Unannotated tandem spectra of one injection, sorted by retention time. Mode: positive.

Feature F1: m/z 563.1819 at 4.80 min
mz[153.015]=49, mz[173.080]=57, mz[178.803]=54, mz[226.242]=74, mz[227.922]=59, mz[230.852]=66, mz[233.083]=44, mz[264.031]=52, mz[282.803]=64, mz[302.147]=93, mz[314.218]=52, mz[331.221]=56, mz[332.051]=92, mz[335.148]=57, mz[337.108]=100, mz[345.776]=61, mz[355.296]=80, mz[355.716]=39, mz[361.426]=41, mz[361.869]=82, mz[373.032]=72, mz[379.203]=49, mz[392.065]=36, mz[395.858]=59, mz[416.891]=39, mz[429.299]=89, mz[435.416]=57, mz[446.819]=61, mz[467.219]=46, mz[496.567]=67, mz[509.040]=74, mz[509.795]=48, mz[514.172]=34, mz[521.159]=62, mz[558.508]=29.

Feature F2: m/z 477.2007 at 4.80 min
mz[179.931]=14, mz[197.053]=26, mz[224.876]=7, mz[242.895]=20, mz[249.166]=8, mz[250.178]=100, mz[251.131]=14, mz[251.186]=39, mz[252.878]=13, mz[256.885]=12, mz[260.142]=15, mz[282.917]=10, mz[294.335]=12, mz[308.921]=16, mz[318.658]=10, mz[331.051]=19, mz[340.225]=11, mz[342.895]=11, mz[349.888]=15, mz[351.137]=8, mz[376.032]=16, mz[384.938]=13, mz[389.178]=14, mz[399.004]=13, mz[414.161]=10.

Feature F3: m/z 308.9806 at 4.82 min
mz[115.107]=15, mz[134.000]=19, mz[150.988]=18, mz[168.069]=56, mz[169.075]=11, mz[172.805]=15, mz[179.909]=13, mz[183.057]=76, mz[184.063]=18, mz[185.063]=16, mz[201.026]=9, mz[211.785]=9, mz[216.091]=12, mz[217.081]=15, mz[224.065]=14, mz[225.061]=7, mz[225.276]=18, mz[226.036]=6, mz[232.864]=17, mz[233.892]=17, mz[249.242]=20, mz[252.053]=85, mz[252.119]=6, mz[253.055]=21, mz[254.054]=8, mz[267.076]=100, mz[268.083]=17, mz[291.029]=9.

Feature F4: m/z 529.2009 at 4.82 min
mz[123.113]=20, mz[133.100]=41, mz[140.144]=100, mz[141.147]=31, mz[147.164]=24, mz[174.126]=31, mz[199.166]=22, mz[212.165]=43, mz[250.173]=90, mz[263.143]=43, mz[277.152]=44, mz[279.134]=28, mz[282.251]=40, mz[293.012]=48, mz[303.235]=34, mz[304.192]=36, mz[304.265]=20, mz[306.101]=42, mz[309.159]=37, mz[336.308]=38, mz[342.253]=36, mz[348.840]=29, mz[355.098]=35, mz[362.843]=28, mz[368.021]=23, mz[369.167]=27, mz[371.116]=35, mz[412.850]=41, mz[415.134]=30, mz[415.280]=39, mz[416.063]=45, mz[433.889]=36, mz[450.774]=47, mz[481.022]=33, mz[482.368]=25, mz[483.439]=40.

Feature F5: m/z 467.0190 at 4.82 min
mz[124.072]=22, mz[132.083]=20, mz[136.076]=100, mz[150.095]=34, mz[160.072]=27, mz[164.080]=27, mz[178.086]=54, mz[179.090]=42, mz[188.064]=29, mz[188.072]=24, mz[189.771]=24, mz[190.098]=28, mz[205.085]=90, mz[206.081]=30, mz[217.090]=23, mz[235.215]=27, mz[241.112]=29, mz[245.080]=53, mz[246.110]=21, mz[256.100]=32, mz[262.108]=96, mz[262.298]=12, mz[263.087]=23, mz[263.114]=22, mz[263.162]=19, mz[265.122]=41, mz[274.107]=25, mz[316.113]=10, mz[317.120]=60, mz[318.132]=22, mz[325.132]=40, mz[341.239]=29, mz[423.767]=11.

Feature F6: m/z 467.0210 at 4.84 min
mz[103.057]=34, mz[109.066]=30, mz[112.040]=26, mz[117.060]=24, mz[122.058]=29, mz[124.074]=38, mz[135.045]=38, mz[136.026]=37, mz[136.077]=100, mz[137.084]=25, mz[178.085]=90, mz[181.973]=36, mz[184.128]=38, mz[188.076]=24, mz[189.087]=25, mz[199.076]=28, mz[204.069]=32, mz[205.087]=60, mz[206.098]=30, mz[209.025]=27, mz[213.271]=24, mz[218.094]=60, mz[237.234]=36, mz[239.923]=32, mz[245.081]=64, mz[246.079]=32, mz[256.107]=40, mz[262.124]=42, mz[263.101]=30, mz[316.121]=84, mz[321.978]=31, mz[323.233]=26, mz[331.203]=30, mz[378.189]=26, mz[403.170]=24, mz[428.855]=31.

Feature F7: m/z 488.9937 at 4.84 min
mz[97.969]=100, mz[99.066]=78, mz[132.156]=67, mz[145.049]=69, mz[147.053]=74, mz[149.021]=65, mz[151.072]=78, mz[188.835]=62, mz[214.052]=95, mz[214.960]=67, mz[228.064]=76, mz[250.182]=65, mz[255.095]=71, mz[260.139]=59, mz[261.110]=52, mz[264.086]=72, mz[265.103]=59, mz[266.872]=50, mz[284.085]=69, mz[340.890]=48, mz[350.135]=64, mz[376.060]=62, mz[376.955]=97, mz[384.450]=74, mz[411.299]=9, mz[428.838]=57, mz[486.169]=34.

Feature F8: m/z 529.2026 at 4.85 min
mz[106.069]=38, mz[112.075]=36, mz[123.114]=100, mz[136.072]=44, mz[140.144]=34, mz[155.019]=52, mz[177.040]=29, mz[223.083]=30, mz[240.099]=53, mz[250.182]=28, mz[263.143]=37, mz[269.917]=39, mz[286.942]=32, mz[290.880]=28, mz[304.130]=35, mz[305.151]=31, mz[314.815]=42, mz[342.251]=40, mz[344.903]=42, mz[347.087]=29, mz[368.953]=23, mz[400.274]=46, mz[465.118]=54, mz[482.368]=45, mz[482.415]=48, mz[483.877]=34, mz[502.194]=5.

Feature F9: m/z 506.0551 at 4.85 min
mz[111.047]=24, mz[130.064]=28, mz[145.068]=32, mz[155.021]=61, mz[157.090]=37, mz[159.066]=38, mz[174.093]=100, mz[177.117]=31, mz[217.081]=26, mz[250.182]=19, mz[255.172]=29, mz[261.113]=23, mz[274.106]=36, mz[278.214]=23, mz[281.156]=48, mz[298.897]=37, mz[330.997]=22, mz[333.856]=36, mz[386.905]=42, mz[388.927]=36, mz[421.840]=34, mz[428.838]=26, mz[436.214]=24, mz[462.833]=21, mz[470.832]=22, mz[488.256]=14, mz[503.296]=23.

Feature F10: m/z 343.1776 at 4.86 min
mz[95.083]=34, mz[123.116]=33, mz[130.064]=26, mz[141.010]=37, mz[161.096]=33, mz[171.039]=39, mz[176.194]=25, mz[183.169]=30, mz[184.176]=30, mz[192.123]=23, mz[200.077]=26, mz[204.026]=26, mz[240.232]=100, mz[240.269]=14, mz[241.234]=66, mz[242.787]=22, mz[256.904]=27, mz[257.888]=7, mz[298.141]=22, mz[302.930]=28, mz[323.143]=35.

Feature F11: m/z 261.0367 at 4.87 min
mz[138.992]=78, mz[186.012]=73, mz[217.116]=100, mz[246.107]=85.

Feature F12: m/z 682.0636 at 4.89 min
mz[133.085]=63, mz[135.056]=49, mz[143.055]=45, mz[146.062]=49, mz[151.069]=46, mz[155.075]=35, mz[159.089]=34, mz[160.092]=48, mz[177.027]=56, mz[185.068]=40, mz[188.069]=34, mz[189.075]=100, mz[195.044]=35, mz[206.101]=45, mz[211.893]=38, mz[240.914]=48, mz[300.162]=35, mz[316.109]=38, mz[316.877]=37, mz[365.144]=35, mz[426.266]=53, mz[431.778]=39, mz[444.962]=52, mz[445.163]=43, mz[460.161]=43, mz[478.803]=40, mz[483.172]=41, mz[483.986]=41, mz[489.805]=35, mz[490.783]=45, mz[492.977]=62, mz[516.830]=34, mz[560.392]=38, mz[573.161]=45, mz[596.046]=51, mz[680.457]=43.

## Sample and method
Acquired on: maXis
Study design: Spectral library of NIH Natural Product Library compounds, each acquired as a single pure compound at 10 µM in methanol by LC-MS/MS. There is no biological comparison; the runs serve as reference spectra.
Sample: method: Bruker maXis qTOF, positive ESI, C18 reversed phase LC-MS/MS; run type: standard; material: natural product library compound MLS001140850
Study: NIH Natural Products Library
